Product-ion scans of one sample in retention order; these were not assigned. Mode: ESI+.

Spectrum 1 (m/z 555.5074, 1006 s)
{203.085, 85}|{231.022, 100}|{304.960, 96}|{348.116, 87}|{353.147, 78}|{361.025, 146}|{381.209, 114}|{405.048, 204}|{411.193, 132}|{418.178, 79}|{423.120, 127}|{424.263, 81}|{437.490, 102}|{438.303, 92}|{445.178, 114}|{449.143, 348}|{461.272, 110}|{466.241, 79}|{467.296, 94}|{493.191, 305}|{498.243, 84}|{510.459, 104}|{511.195, 1000}|{512.250, 363}|{522.324, 131}|{536.210, 252}|{553.259, 196}|{553.560, 118}

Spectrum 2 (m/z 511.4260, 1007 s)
{242.992, 156}|{256.224, 114}|{259.106, 114}|{283.056, 110}|{283.244, 107}|{301.241, 219}|{303.084, 153}|{311.115, 295}|{312.147, 122}|{327.037, 198}|{405.179, 123}|{423.200, 128}|{425.084, 207}|{437.213, 232}|{448.253, 104}|{449.310, 254}|{464.241, 182}|{465.142, 100}|{467.140, 1000}|{467.265, 176}|{468.128, 178}|{492.279, 276}|{493.256, 260}|{494.373, 99}|{495.423, 368}|{507.259, 251}|{508.245, 104}|{509.236, 192}

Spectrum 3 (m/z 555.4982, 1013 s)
{187.022, 74}|{217.053, 130}|{258.116, 80}|{317.090, 73}|{327.179, 158}|{379.025, 66}|{405.175, 277}|{423.209, 180}|{441.150, 67}|{449.147, 94}|{467.124, 95}|{467.345, 56}|{468.245, 173}|{469.428, 62}|{493.297, 421}|{510.460, 124}|{511.227, 1000}|{512.173, 245}|{524.460, 55}|{526.366, 82}|{535.468, 60}|{536.084, 117}|{536.524, 77}|{537.532, 214}|{538.054, 107}|{538.554, 70}|{539.371, 86}|{553.267, 70}

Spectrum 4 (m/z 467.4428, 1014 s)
{151.072, 220}|{176.992, 216}|{182.209, 214}|{187.147, 139}|{194.991, 148}|{224.928, 172}|{227.147, 166}|{239.107, 585}|{268.243, 144}|{283.113, 1000}|{299.053, 141}|{311.070, 190}|{312.012, 149}|{316.084, 139}|{335.099, 231}|{342.928, 154}|{344.303, 170}|{392.783, 345}|{405.255, 464}|{406.237, 233}|{421.267, 436}|{423.146, 965}|{424.111, 596}|{425.235, 247}|{432.334, 190}|{433.210, 150}|{449.352, 635}|{451.356, 657}

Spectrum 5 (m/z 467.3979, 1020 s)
{194.954, 204}|{199.075, 182}|{218.209, 100}|{239.085, 339}|{257.148, 105}|{283.131, 457}|{311.225, 136}|{316.991, 100}|{328.304, 198}|{337.027, 146}|{339.209, 118}|{345.022, 112}|{351.928, 111}|{355.131, 97}|{404.232, 129}|{407.219, 176}|{411.241, 102}|{423.130, 1000}|{427.345, 160}|{428.994, 106}|{432.272, 149}|{433.336, 135}|{447.264, 241}|{449.417, 156}|{451.103, 355}|{451.335, 162}|{452.272, 140}|{465.185, 252}

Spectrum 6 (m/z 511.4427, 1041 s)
{142.960, 121}|{185.084, 82}|{226.147, 82}|{249.178, 102}|{283.273, 111}|{327.149, 322}|{331.114, 91}|{347.272, 116}|{351.178, 123}|{361.104, 247}|{379.205, 126}|{405.116, 119}|{423.106, 115}|{424.189, 203}|{433.241, 98}|{439.304, 89}|{449.270, 264}|{450.146, 169}|{450.334, 83}|{451.303, 90}|{465.286, 147}|{467.216, 1000}|{468.216, 353}|{490.022, 109}|{493.160, 113}|{494.360, 162}|{495.408, 163}|{509.173, 129}

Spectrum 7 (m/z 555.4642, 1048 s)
{176.084, 214}|{185.116, 106}|{273.187, 93}|{301.838, 142}|{305.037, 189}|{317.065, 88}|{331.053, 101}|{370.303, 102}|{371.086, 183}|{379.175, 85}|{405.254, 351}|{412.334, 157}|{423.134, 346}|{424.211, 83}|{426.459, 118}|{449.152, 183}|{467.182, 188}|{487.124, 118}|{493.304, 80}|{510.210, 82}|{511.269, 1000}|{513.278, 226}|{536.178, 169}|{537.229, 209}|{538.433, 125}|{539.308, 111}|{540.366, 87}|{553.205, 120}

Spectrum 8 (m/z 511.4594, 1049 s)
{228.116, 146}|{253.111, 150}|{283.120, 395}|{287.065, 136}|{298.023, 143}|{305.028, 139}|{327.095, 546}|{335.053, 105}|{356.158, 114}|{361.117, 143}|{376.209, 107}|{379.209, 136}|{395.272, 147}|{405.106, 213}|{423.084, 133}|{423.299, 142}|{447.366, 132}|{449.239, 306}|{463.066, 109}|{464.228, 148}|{467.214, 1000}|{468.350, 385}|{492.226, 118}|{493.247, 182}|{495.178, 126}|{506.492, 113}|{507.337, 109}|{509.360, 130}

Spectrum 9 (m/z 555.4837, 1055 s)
{198.991, 155}|{256.959, 126}|{259.023, 403}|{287.022, 238}|{313.209, 211}|{317.097, 218}|{333.116, 142}|{345.147, 232}|{349.147, 171}|{367.178, 255}|{371.105, 262}|{379.210, 245}|{423.204, 238}|{426.308, 161}|{449.253, 237}|{450.115, 181}|{463.397, 316}|{467.322, 168}|{469.178, 183}|{493.157, 660}|{494.182, 241}|{511.195, 1000}|{511.474, 136}|{512.280, 432}|{525.460, 169}|{537.095, 244}|{537.271, 137}|{538.711, 249}

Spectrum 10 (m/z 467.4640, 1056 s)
{227.178, 225}|{239.089, 436}|{283.019, 202}|{299.166, 297}|{301.224, 195}|{311.024, 291}|{311.171, 251}|{317.202, 264}|{337.127, 559}|{340.153, 192}|{355.055, 242}|{356.136, 245}|{362.178, 211}|{385.216, 264}|{397.272, 194}|{405.281, 202}|{406.247, 320}|{409.270, 178}|{412.196, 319}|{419.767, 251}|{420.803, 180}|{421.328, 179}|{423.211, 1000}|{425.672, 193}|{432.216, 560}|{445.692, 337}|{449.067, 191}|{451.255, 225}

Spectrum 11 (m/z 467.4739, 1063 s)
{198.913, 239}|{239.169, 284}|{311.010, 400}|{317.181, 296}|{325.179, 257}|{326.043, 300}|{327.123, 464}|{335.144, 537}|{337.044, 467}|{338.174, 339}|{339.195, 311}|{341.182, 236}|{355.010, 325}|{361.101, 265}|{389.382, 245}|{404.210, 292}|{411.261, 295}|{419.215, 234}|{419.702, 285}|{421.205, 298}|{423.249, 1000}|{424.297, 252}|{425.731, 367}|{432.289, 463}|{433.226, 323}|{434.191, 229}|{440.318, 424}|{446.730, 327}

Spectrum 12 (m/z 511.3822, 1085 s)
{154.805, 90}|{277.116, 117}|{301.153, 148}|{317.178, 95}|{328.024, 165}|{341.083, 103}|{349.959, 134}|{367.991, 165}|{405.294, 194}|{411.459, 115}|{418.239, 181}|{420.261, 136}|{420.960, 194}|{423.129, 211}|{447.116, 202}|{447.780, 122}|{449.281, 397}|{462.193, 254}|{467.172, 1000}|{468.250, 170}|{486.334, 94}|{486.756, 215}|{490.484, 130}|{491.207, 102}|{491.392, 269}|{492.015, 219}|{507.772, 98}|{508.991, 106}

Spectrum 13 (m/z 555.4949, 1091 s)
{361.150, 224}|{371.152, 111}|{405.080, 156}|{437.206, 116}|{449.305, 302}|{456.273, 252}|{457.104, 160}|{467.122, 122}|{493.184, 250}|{494.225, 104}|{494.772, 96}|{510.157, 147}|{511.247, 1000}|{511.928, 108}|{512.195, 154}|{521.960, 141}|{524.678, 134}|{530.681, 181}|{533.770, 237}|{535.744, 103}|{537.494, 107}|{538.268, 128}|{540.334, 146}|{544.709, 102}|{546.670, 105}|{547.506, 164}|{548.955, 176}|{553.163, 102}

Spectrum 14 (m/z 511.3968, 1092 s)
{165.897, 112}|{215.959, 121}|{283.113, 238}|{327.113, 290}|{342.997, 133}|{361.034, 137}|{378.116, 145}|{409.303, 119}|{418.224, 151}|{419.195, 343}|{420.235, 274}|{430.331, 109}|{430.682, 129}|{431.168, 99}|{448.330, 301}|{449.228, 113}|{465.036, 100}|{466.546, 147}|{467.230, 1000}|{468.299, 306}|{471.243, 238}|{475.251, 161}|{489.076, 152}|{489.872, 157}|{491.199, 122}|{491.652, 161}|{492.985, 166}|{495.232, 197}

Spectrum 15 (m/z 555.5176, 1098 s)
{287.085, 212}|{379.134, 109}|{405.167, 130}|{408.178, 129}|{423.241, 112}|{437.460, 113}|{449.293, 87}|{454.241, 140}|{455.199, 91}|{460.744, 125}|{461.773, 155}|{467.218, 212}|{493.125, 87}|{493.386, 124}|{494.180, 223}|{494.455, 133}|{496.299, 92}|{507.584, 114}|{511.240, 1000}|{512.205, 303}|{533.276, 168}|{533.920, 135}|{535.261, 120}|{537.212, 97}|{537.720, 143}|{538.639, 227}|{541.367, 98}|{545.491, 106}

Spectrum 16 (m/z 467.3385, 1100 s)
{160.178, 158}|{177.066, 156}|{283.148, 304}|{292.147, 152}|{336.138, 166}|{337.243, 284}|{367.067, 175}|{369.955, 190}|{379.184, 221}|{385.114, 204}|{405.176, 179}|{406.740, 164}|{408.085, 336}|{421.016, 216}|{421.278, 173}|{423.199, 1000}|{424.096, 443}|{426.203, 333}|{438.785, 166}|{439.506, 177}|{443.492, 162}|{445.897, 430}|{447.200, 290}|{448.216, 169}|{449.311, 291}|{451.264, 483}|{458.183, 305}|{464.547, 306}

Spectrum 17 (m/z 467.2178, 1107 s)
{191.053, 280}|{214.055, 291}|{269.178, 318}|{283.108, 633}|{284.115, 228}|{310.897, 220}|{332.085, 261}|{335.159, 467}|{336.059, 223}|{349.258, 348}|{369.875, 332}|{393.678, 542}|{397.117, 220}|{397.669, 474}|{406.741, 271}|{407.959, 247}|{415.303, 256}|{423.230, 1000}|{430.504, 230}|{436.803, 228}|{439.211, 243}|{439.497, 280}|{442.839, 228}|{444.053, 416}|{446.281, 284}|{448.194, 500}|{449.248, 448}|{449.474, 276}

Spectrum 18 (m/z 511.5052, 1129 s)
{217.060, 259}|{257.901, 245}|{363.034, 269}|{391.054, 312}|{405.111, 256}|{458.772, 332}|{465.272, 235}|{467.180, 1000}|{468.134, 218}|{473.491, 194}|{473.895, 198}|{474.428, 297}|{475.496, 330}|{477.747, 188}|{482.241, 196}|{485.560, 306}|{485.935, 204}|{487.993, 192}|{489.690, 277}|{490.663, 235}|{492.065, 334}|{492.370, 312}|{492.661, 215}|{492.961, 301}|{503.476, 185}|{504.930, 245}|{508.322, 409}|{509.968, 477}

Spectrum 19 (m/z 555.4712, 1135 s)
{217.115, 115}|{363.179, 103}|{423.182, 104}|{423.337, 180}|{425.459, 172}|{432.854, 119}|{449.240, 238}|{455.213, 565}|{456.055, 171}|{467.164, 230}|{467.438, 115}|{491.091, 156}|{491.819, 183}|{492.975, 118}|{496.134, 145}|{498.022, 106}|{507.022, 135}|{507.616, 106}|{509.309, 100}|{509.921, 122}|{511.206, 1000}|{512.196, 267}|{525.058, 95}|{529.897, 118}|{533.898, 94}|{534.532, 135}|{536.252, 206}|{540.500, 195}

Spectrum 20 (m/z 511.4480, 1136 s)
{273.210, 190}|{317.094, 233}|{335.113, 355}|{361.140, 242}|{405.175, 268}|{450.525, 193}|{463.910, 208}|{466.057, 263}|{467.212, 1000}|{469.508, 228}|{470.012, 200}|{474.944, 201}|{481.226, 188}|{482.986, 447}|{485.712, 178}|{486.832, 237}|{487.820, 245}|{489.549, 266}|{490.088, 204}|{491.009, 187}|{491.757, 404}|{492.189, 542}|{493.089, 243}|{493.866, 385}|{496.540, 210}|{497.046, 275}|{504.302, 221}|{509.681, 179}

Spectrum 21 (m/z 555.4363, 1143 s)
{239.022, 252}|{362.897, 145}|{405.021, 73}|{460.522, 262}|{491.304, 53}|{492.491, 257}|{497.022, 171}|{501.460, 427}|{509.115, 277}|{511.229, 1000}|{513.179, 216}|{520.647, 379}|{532.178, 439}|{533.055, 683}|{535.333, 79}|{536.835, 550}|{538.531, 511}|{543.062, 880}

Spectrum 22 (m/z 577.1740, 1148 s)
{170.990, 223}|{173.179, 347}|{177.149, 285}|{189.040, 211}|{195.119, 422}|{220.992, 259}|{230.901, 253}|{239.176, 1000}|{249.085, 345}|{283.143, 177}|{295.221, 271}|{313.284, 274}|{339.088, 225}|{383.095, 414}|{401.209, 256}|{420.147, 247}|{427.207, 417}|{428.085, 172}|{471.141, 300}|{489.253, 767}|{507.272, 371}|{529.521, 163}|{533.127, 999}|{534.117, 294}|{553.832, 176}|{559.147, 185}|{564.991, 346}|{569.054, 192}

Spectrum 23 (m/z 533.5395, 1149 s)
{170.928, 144}|{177.017, 801}|{189.036, 159}|{195.076, 689}|{215.037, 330}|{220.966, 480}|{230.969, 231}|{239.111, 534}|{249.147, 292}|{251.099, 359}|{283.098, 515}|{295.098, 901}|{328.127, 219}|{340.125, 180}|{353.278, 408}|{357.173, 275}|{383.171, 502}|{401.054, 440}|{427.112, 212}|{445.250, 359}|{446.133, 249}|{466.428, 149}|{489.206, 1000}|{514.714, 319}|{515.143, 177}|{515.303, 188}|{516.475, 147}|{521.313, 156}

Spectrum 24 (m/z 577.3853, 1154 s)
{177.058, 497}|{215.083, 691}|{239.069, 522}|{251.097, 362}|{283.028, 318}|{295.165, 136}|{303.209, 163}|{326.962, 172}|{358.209, 126}|{371.213, 153}|{372.174, 209}|{382.460, 306}|{383.111, 336}|{401.213, 156}|{427.071, 323}|{428.209, 151}|{444.809, 176}|{445.287, 175}|{450.553, 137}|{468.210, 373}|{471.191, 241}|{488.524, 187}|{489.330, 367}|{490.233, 823}|{529.704, 255}|{533.176, 1000}|{533.866, 128}|{559.213, 220}

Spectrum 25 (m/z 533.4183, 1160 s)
{171.055, 222}|{177.044, 1000}|{189.066, 530}|{215.106, 482}|{220.217, 245}|{220.992, 261}|{239.018, 367}|{251.030, 266}|{283.120, 243}|{295.129, 656}|{313.107, 315}|{327.012, 300}|{339.146, 650}|{356.982, 249}|{398.147, 296}|{427.233, 398}|{445.181, 798}|{446.244, 351}|{486.133, 385}|{488.928, 220}|{489.204, 758}|{511.241, 342}|{512.597, 208}|{513.675, 228}|{514.087, 254}|{515.167, 304}|{516.180, 213}|{522.028, 220}

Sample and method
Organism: Fungi
Mass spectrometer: amaZon X
Study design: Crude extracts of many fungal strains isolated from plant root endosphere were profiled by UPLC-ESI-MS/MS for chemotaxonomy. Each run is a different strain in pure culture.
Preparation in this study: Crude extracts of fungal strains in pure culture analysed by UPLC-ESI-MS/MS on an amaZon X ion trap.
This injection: method: UPLC-ESI-MS/MS, amaZon X; material: crude extract of pure fungal culture; setting: root endosphere isolate
Data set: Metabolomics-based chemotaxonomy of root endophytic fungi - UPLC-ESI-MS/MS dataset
